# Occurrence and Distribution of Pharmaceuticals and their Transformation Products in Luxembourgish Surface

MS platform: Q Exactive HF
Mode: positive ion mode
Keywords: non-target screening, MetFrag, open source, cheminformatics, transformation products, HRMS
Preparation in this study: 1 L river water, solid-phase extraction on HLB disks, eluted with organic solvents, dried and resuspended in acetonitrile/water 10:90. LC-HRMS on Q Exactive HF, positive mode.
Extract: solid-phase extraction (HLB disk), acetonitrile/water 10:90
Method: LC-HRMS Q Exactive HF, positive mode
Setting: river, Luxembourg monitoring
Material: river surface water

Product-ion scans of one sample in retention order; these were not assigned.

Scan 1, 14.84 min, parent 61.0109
61.011,0.96
61.040,0.24
61.065,1.00

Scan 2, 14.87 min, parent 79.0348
61.011,0.34
62.019,0.08
62.990,0.04
63.998,1.00

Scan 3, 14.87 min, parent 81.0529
61.011,0.02
63.007,0.36
64.014,0.08
64.986,0.04
65.994,1.00
79.054,0.02
81.053,0.27

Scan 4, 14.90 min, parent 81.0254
61.011,0.02
63.007,0.36
64.014,0.08
64.986,0.04
65.994,1.00
79.054,0.02

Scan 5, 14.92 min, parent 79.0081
61.011,0.34
62.019,0.08
62.990,0.03
63.998,1.00

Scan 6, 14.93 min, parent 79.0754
61.011,0.34
62.019,0.08
62.990,0.04
63.998,1.00

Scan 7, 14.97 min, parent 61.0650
61.011,0.94
61.040,0.25
61.065,1.00

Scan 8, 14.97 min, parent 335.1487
95.086,0.26
109.065,0.21
133.101,0.18
138.092,0.19
147.081,0.18
150.092,0.45
166.087,0.22
176.108,0.34
190.087,0.19
192.079,0.25
192.102,0.48
201.092,0.21
207.102,0.35
210.113,0.46
215.107,0.21
217.086,0.25
217.134,0.24
218.118,0.21
231.102,0.19
233.129,0.29
235.097,0.50
243.102,0.29
243.138,0.20
249.113,0.21
257.118,0.22
257.154,0.41
271.133,0.22
271.170,0.25
275.128,0.44
289.144,0.23
289.178,0.31
299.164,0.20
317.138,0.33
317.154,0.21
317.173,0.55
335.147,1.00

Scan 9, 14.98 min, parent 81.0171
61.011,0.01
63.007,0.21
64.014,0.05
64.986,0.02
65.994,0.58
79.054,0.01
81.017,1.00

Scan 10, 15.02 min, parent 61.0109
61.011,0.80
61.040,0.21
61.065,1.00

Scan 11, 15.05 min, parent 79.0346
61.011,0.34
62.019,0.08
62.990,0.03
63.998,1.00

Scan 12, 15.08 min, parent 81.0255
61.011,0.02
63.007,0.36
64.014,0.08
64.986,0.03
65.994,1.00
79.054,0.02

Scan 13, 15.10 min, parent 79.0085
61.011,0.34
62.019,0.08
62.990,0.03
63.998,1.00

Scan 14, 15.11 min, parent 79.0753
61.011,0.34
62.019,0.08
62.990,0.03
63.998,1.00

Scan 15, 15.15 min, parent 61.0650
61.011,0.95
61.040,0.22
61.065,1.00

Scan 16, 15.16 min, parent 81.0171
61.011,0.01
63.007,0.22
64.014,0.05
64.986,0.02
65.994,0.59
79.054,0.01
81.017,1.00

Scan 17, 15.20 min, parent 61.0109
61.011,0.75
61.040,0.20
61.065,1.00

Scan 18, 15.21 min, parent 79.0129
61.011,0.34
62.019,0.08
62.990,0.03
63.998,1.00

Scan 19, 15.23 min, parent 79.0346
61.011,0.34
62.019,0.08
62.990,0.04
63.998,1.00

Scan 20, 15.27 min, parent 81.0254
61.011,0.02
63.007,0.37
64.014,0.08
64.986,0.04
65.994,1.00
79.054,0.02

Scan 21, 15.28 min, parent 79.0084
61.011,0.34
62.019,0.08
62.990,0.04
63.998,1.00

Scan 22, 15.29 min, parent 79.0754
61.011,0.35
62.019,0.09
62.990,0.04
63.998,1.00

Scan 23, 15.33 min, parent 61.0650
61.011,0.86
61.040,0.19
61.065,1.00

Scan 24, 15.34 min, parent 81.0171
61.011,0.01
63.007,0.21
64.014,0.05
64.986,0.02
65.994,0.59
79.054,0.01
81.017,1.00

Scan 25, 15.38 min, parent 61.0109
61.011,0.83
61.040,0.20
61.065,1.00

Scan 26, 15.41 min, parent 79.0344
61.011,0.34
62.019,0.09
62.990,0.04
63.998,1.00

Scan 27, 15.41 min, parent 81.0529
61.011,0.01
63.007,0.36
64.014,0.09
64.986,0.04
65.994,1.00
79.054,0.02
81.053,0.34

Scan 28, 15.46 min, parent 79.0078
61.011,0.35
62.019,0.08
62.990,0.04
63.998,1.00

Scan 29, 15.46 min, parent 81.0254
61.011,0.02
63.007,0.36
64.014,0.09
64.986,0.04
65.994,1.00
79.054,0.02

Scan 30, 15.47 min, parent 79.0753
61.011,0.35
62.019,0.08
62.990,0.03
63.998,1.00

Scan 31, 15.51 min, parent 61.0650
61.011,0.78
61.040,0.17
61.065,1.00

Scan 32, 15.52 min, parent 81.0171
61.011,0.01
63.007,0.21
64.014,0.05
64.986,0.02
65.994,0.58
79.054,0.01
81.017,1.00

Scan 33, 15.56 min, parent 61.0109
61.011,0.81
61.040,0.20
61.065,1.00

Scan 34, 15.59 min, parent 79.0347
61.011,0.35
62.019,0.08
62.990,0.03
63.998,1.00

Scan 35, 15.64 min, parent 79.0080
61.011,0.34
62.019,0.09
62.990,0.03
63.998,1.00

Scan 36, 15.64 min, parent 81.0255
61.011,0.02
63.007,0.37
64.014,0.09
64.986,0.04
65.994,1.00
79.054,0.02

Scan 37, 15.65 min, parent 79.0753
61.011,0.34
62.019,0.08
62.990,0.04
63.998,1.00

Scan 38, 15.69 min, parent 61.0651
61.011,0.85
61.040,0.18
61.065,1.00

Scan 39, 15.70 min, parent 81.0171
61.011,0.01
63.007,0.20
64.015,0.05
64.986,0.02
65.994,0.58
79.054,0.01
81.017,1.00

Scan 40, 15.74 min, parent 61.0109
61.011,0.87
61.040,0.20
61.065,1.00
